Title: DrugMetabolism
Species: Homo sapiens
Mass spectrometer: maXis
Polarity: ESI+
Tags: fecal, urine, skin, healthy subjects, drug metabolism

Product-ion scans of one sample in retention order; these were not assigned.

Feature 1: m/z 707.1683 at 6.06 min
Strong, 40-100% | 707.1692
Weak, 0-10% | 225.0574,282.0607,300.0705,344.7589,355.0638,356.0695,357.0638,371.1083,372.1056,373.1037,430.0704,432.0995,447.1149

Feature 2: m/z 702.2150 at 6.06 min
Strong, 40-100% | 223.0709,355.0674,359.0231,371.1023,445.1258
Medium, 10-40% | 281.0514,299.0637,341.0225,356.0663,372.0940,430.0895,431.0899,446.1357,663.4502

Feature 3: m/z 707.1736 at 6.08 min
Strong, 40-100% | 707.1703
Weak, 0-10% | 82.9484,192.0030,223.0600,356.0617,357.0546,360.0189,373.1076,376.1037,404.7241,563.5378,605.7096,704.5668,705.5095

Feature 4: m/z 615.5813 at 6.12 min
Strong, 40-100% | 615.5840
Medium, 10-40% | 139.0362,184.0703,223.8859,283.3419,302.2055,338.2411,339.2482,559.5193,560.5340,579.3949,591.1898,611.3052,613.3232

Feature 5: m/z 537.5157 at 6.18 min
Strong, 40-100% | 282.2785
Medium, 10-40% | 281.2948,283.2811,299.3028
Weak, 0-10% | 284.2798,300.3089

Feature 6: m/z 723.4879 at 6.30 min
Strong, 40-100% | 685.4339
Medium, 10-40% | 663.4580,686.4402
Weak, 0-10% | 439.2119,453.8352,495.2641,551.3243,607.3925,664.4562,687.4380,721.5953

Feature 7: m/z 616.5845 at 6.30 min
Strong, 40-100% | 616.5843
Medium, 10-40% | 266.2223,558.0197,613.3216
Weak, 0-10% | 80.9489,83.0587,201.0133,284.9062,333.9383,337.1660,351.9514,540.0137,595.4945,614.9742

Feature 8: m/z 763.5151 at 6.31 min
Strong, 40-100% | 101.0723,184.0721
Medium, 10-40% | 80.9483,98.0728,185.0767,620.5395,697.9615,705.4996,760.5716
Weak, 0-10% | 513.1222,598.8813,729.4471,759.5627,760.4664

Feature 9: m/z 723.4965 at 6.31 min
Strong, 40-100% | 685.4363
Medium, 10-40% | 663.4537,686.4390
Weak, 0-10% | 551.3208,607.3929,664.4592

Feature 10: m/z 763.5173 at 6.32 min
Strong, 40-100% | 101.0720,184.0733
Medium, 10-40% | 266.9943,400.7068,706.4843,759.5497,760.5826
Weak, 0-10% | 98.0753,102.0743,327.2699,371.1584,453.0296,576.6282,723.3521

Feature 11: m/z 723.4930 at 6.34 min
Strong, 40-100% | 685.4342
Medium, 10-40% | 663.4485,686.4424
Weak, 0-10% | 551.3298,607.3849,664.4572

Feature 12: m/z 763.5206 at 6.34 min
Strong, 40-100% | 101.0719
Medium, 10-40% | 102.0724,184.0713
Weak, 0-10% | 99.8944,118.9538,187.8996,208.8882,249.1020,485.7203,603.5320,620.5167,663.4717,748.0831,760.5801

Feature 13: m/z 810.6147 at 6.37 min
Strong, 40-100% | 184.0723
Weak, 0-10% | 185.0767

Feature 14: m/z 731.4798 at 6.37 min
Strong, 40-100% | 184.0738,686.4346,687.4428
Medium, 10-40% | 337.2755,393.3227,563.4642,688.4374,688.4673,729.5790,731.4756
Weak, 0-10% | 283.0278,325.2121,338.2737,349.1680

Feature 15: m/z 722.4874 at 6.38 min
Strong, 40-100% | 685.4363
Medium, 10-40% | 607.3940,663.4580,664.4576,686.4427
Weak, 0-10% | 551.3291,552.3261,608.3956

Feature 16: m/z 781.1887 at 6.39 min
Strong, 40-100% | 184.0721,781.1873
Medium, 10-40% | 355.0699,357.0683
Weak, 0-10% | 124.0856,185.0754,225.0494,268.0021,298.0840,356.0718,371.1037,372.0920,390.3102,721.4842

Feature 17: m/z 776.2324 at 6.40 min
Strong, 40-100% | 184.0713,355.0672,371.1010,773.5961
Medium, 10-40% | 185.0767,266.9949,281.0497,297.0782,356.0639,372.1070,373.1024,503.1109,721.4680,772.5872

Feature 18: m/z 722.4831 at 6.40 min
Strong, 40-100% | 685.4348
Medium, 10-40% | 663.4539,664.4509,686.4402
Weak, 0-10% | 495.2653,551.3259,552.3289

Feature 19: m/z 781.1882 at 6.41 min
Strong, 40-100% | 781.1864
Medium, 10-40% | 184.0718,355.0645
Weak, 0-10% | 167.0565,224.0613,299.0602,301.0581,356.0640,357.0618,371.0927,372.0974,373.0950,374.0978,447.1132

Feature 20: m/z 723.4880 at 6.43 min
Strong, 40-100% | 685.4355
Medium, 10-40% | 551.3278,663.4586,686.4378
Weak, 0-10% | 664.4581,687.4439

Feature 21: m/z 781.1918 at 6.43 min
Strong, 40-100% | 184.0718,781.1861
Medium, 10-40% | 445.1180
Weak, 0-10% | 118.1238,146.9792,301.0569,355.0746,356.0662,357.0651,371.1002,372.0992,373.0957,389.3166,721.4781

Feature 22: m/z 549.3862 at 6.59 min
Strong, 40-100% | 80.9481,138.9025,196.8619,204.0387,238.9206,298.3424,313.3222,368.9598,437.7840,461.4684,513.3224,546.4444,547.3286,549.3923

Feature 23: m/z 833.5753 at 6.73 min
Strong, 40-100% | 184.0749,649.5219,773.5088,833.5859
Medium, 10-40% | 185.0747,203.1851,305.1563,348.9130,354.9586,399.0887,650.5126,651.5424,707.0062,774.5109

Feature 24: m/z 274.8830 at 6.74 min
Strong, 40-100% | 80.9484,90.9791,107.9706,189.0433,206.8817,273.1595
Medium, 10-40% | 273.1031

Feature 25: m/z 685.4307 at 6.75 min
Strong, 40-100% | 685.4382
Weak, 0-10% | 90.9771,187.0349,219.1002,353.0779,354.2734,370.2793,393.8454,438.2052,451.0013,626.4443,643.3762,682.5838,683.5551

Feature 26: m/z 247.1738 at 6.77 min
Strong, 40-100% | 124.0872
Medium, 10-40% | 125.0875,189.1114
Weak, 0-10% | 149.0921,165.1136,191.0129,200.8808,201.1001,206.1393

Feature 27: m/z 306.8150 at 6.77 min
Strong, 40-100% | 305.1552
Medium, 10-40% | 80.9479,90.9754,145.0129,156.0003,165.1250,258.8684
Weak, 0-10% | 82.9429,129.9890,138.9127,167.9893,273.0750

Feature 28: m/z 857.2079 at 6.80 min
Strong, 40-100% | 855.2087,857.2043
Medium, 10-40% | 180.9686,211.0151,256.8206,256.8737,353.2658,357.0713,365.8097,389.9225,490.2338,507.0562,508.6612,793.8193

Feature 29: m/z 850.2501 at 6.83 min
Strong, 40-100% | 355.0692,371.1017
Medium, 10-40% | 216.1467,285.0044,297.0833,342.0139,356.0698,357.0720,361.0240,373.0875,445.1246,446.1344,570.9333,850.2437

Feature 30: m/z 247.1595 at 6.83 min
Strong, 40-100% | 124.0862
Medium, 10-40% | 148.0850
Weak, 0-10% | 83.0611,108.0538,163.9681,189.1131,190.1017,206.1410,207.0840,208.8266
